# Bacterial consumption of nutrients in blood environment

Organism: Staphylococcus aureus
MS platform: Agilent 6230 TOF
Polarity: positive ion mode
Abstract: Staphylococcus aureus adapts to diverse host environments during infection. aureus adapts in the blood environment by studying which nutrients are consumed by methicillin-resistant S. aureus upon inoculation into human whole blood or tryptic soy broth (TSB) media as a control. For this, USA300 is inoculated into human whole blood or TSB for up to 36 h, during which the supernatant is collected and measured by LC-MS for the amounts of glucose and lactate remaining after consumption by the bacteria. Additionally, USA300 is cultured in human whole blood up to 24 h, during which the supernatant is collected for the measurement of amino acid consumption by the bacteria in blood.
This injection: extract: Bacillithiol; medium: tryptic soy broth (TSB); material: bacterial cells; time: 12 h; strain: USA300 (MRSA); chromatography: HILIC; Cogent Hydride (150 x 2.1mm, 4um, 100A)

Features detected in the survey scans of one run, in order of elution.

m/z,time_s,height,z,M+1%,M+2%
123.007,532,2.4e4,-,-,-
229.132,532,2.1e4,-,-,-
128.101,532,1.4e4,-,-,-
57.014,532,1.2e4,-,-,-
809.295,532,1.1e4,-,-,-
440.213,532,9.8e3,-,-,-
448.254,532,9.6e3,-,-,-
82.983,532,9.3e3,-,-,-
133.124,532,8.8e3,-,-,-
195.113,532,8.7e3,-,-,-
430.244,532,8.4e3,-,-,-
624.335,532,7.7e3,-,-,-
367.031,532,7.0e3,-,-,-
282.277,532,6.9e3,-,-,-
310.201,532,6.6e3,-,-,-
409.183,532,6.4e3,-,-,-
458.381,532,6.2e3,-,-,-
580.315,532,5.8e3,-,-,-
898.351,532,5.7e3,-,-,-
104.100,533,2.1e4,-,-,-
221.031,533,1.9e4,-,-,-
178.130,533,1.8e4,-,-,-
477.206,533,1.4e4,1,28,-
176.008,533,7.8e3,-,-,-
601.243,533,6.7e3,-,-,-
401.269,533,6.4e3,-,-,-
301.173,533,6.4e3,-,-,-
575.100,533,6.4e3,-,-,-
317.152,533,6.2e3,-,-,-
164.988,534,3.6e4,-,-,-
147.107,534,2.0e4,-,-,-
87.085,534,1.3e4,-,-,-
127.009,534,8.9e3,-,-,-
228.134,534,8.4e3,-,-,-
941.373,534,7.5e3,-,-,-
166.123,534,6.1e3,-,-,-
599.364,534,5.6e3,-,-,-
488.201,534,5.5e3,-,-,-
262.179,535,1.8e4,-,-,-
415.282,535,1.5e4,-,-,-
279.193,535,1.5e4,-,-,-
853.320,535,1.2e4,1,50,-
321.132,535,1.0e4,-,-,-
350.326,535,9.9e3,-,-,-
438.379,535,7.5e3,-,-,-
394.239,535,6.6e3,-,-,-
245.145,535,6.6e3,-,-,-
606.291,535,6.3e3,-,-,-
112.992,535,6.0e3,-,-,-
517.245,536,1.3e4,-,-,-
459.309,536,1.2e4,1,37,-
622.265,536,1.2e4,1,35,-
141.026,536,1.0e4,-,-,-
258.898,536,9.4e3,-,-,-
114.886,536,8.4e3,-,-,-
645.272,536,8.2e3,-,-,-
689.297,536,7.3e3,-,-,-
1061.371,536,7.0e3,1,62,-
372.976,536,5.7e3,-,-,-
1105.396,536,5.6e3,-,-,-
346.210,537,4.7e4,1,24,-
315.017,537,2.5e4,-,-,-
394.353,537,1.3e4,-,-,-
897.347,537,1.0e4,-,-,-
365.162,537,1.0e4,-,-,-
383.005,537,6.7e3,-,-,-
186.107,537,6.5e3,-,-,-
810.299,537,5.6e3,-,-,-
294.208,538,3.6e4,-,-,-
394.142,538,3.5e4,1,17,15
371.243,538,3.3e4,1,28,-
277.211,538,3.1e4,-,-,-
112.888,538,2.0e4,-,-,-
190.908,538,1.6e4,-,-,-
112.045,538,1.4e4,-,-,-
264.192,538,1.4e4,-,-,-
278.210,538,1.4e4,-,-,-
124.916,538,8.9e3,-,-,-
503.336,538,8.0e3,-,-,-
206.883,538,6.3e3,-,-,-
547.361,538,6.2e3,1,43,-
274.872,538,6.1e3,-,-,-
263.195,539,3.4e4,-,-,-
549.175,539,1.0e4,-,-,-
432.097,539,9.8e3,-,-,-
489.319,539,7.0e3,-,-,-
207.167,539,6.8e3,-,-,-
96.072,539,6.4e3,-,-,-
733.323,539,5.7e3,-,-,-
357.091,541,2.7e4,-,-,-
240.010,541,1.5e4,-,-,-
416.131,541,1.4e4,-,-,-
307.999,541,1.1e4,-,-,-
152.072,541,1.0e4,-,-,-
549.181,541,9.7e3,-,-,-
394.248,541,6.9e3,-,-,-
458.390,541,5.9e3,-,-,-
375.987,541,5.8e3,-,-,-
221.194,543,9.9e3,-,-,-
425.078,543,8.3e3,-,-,-
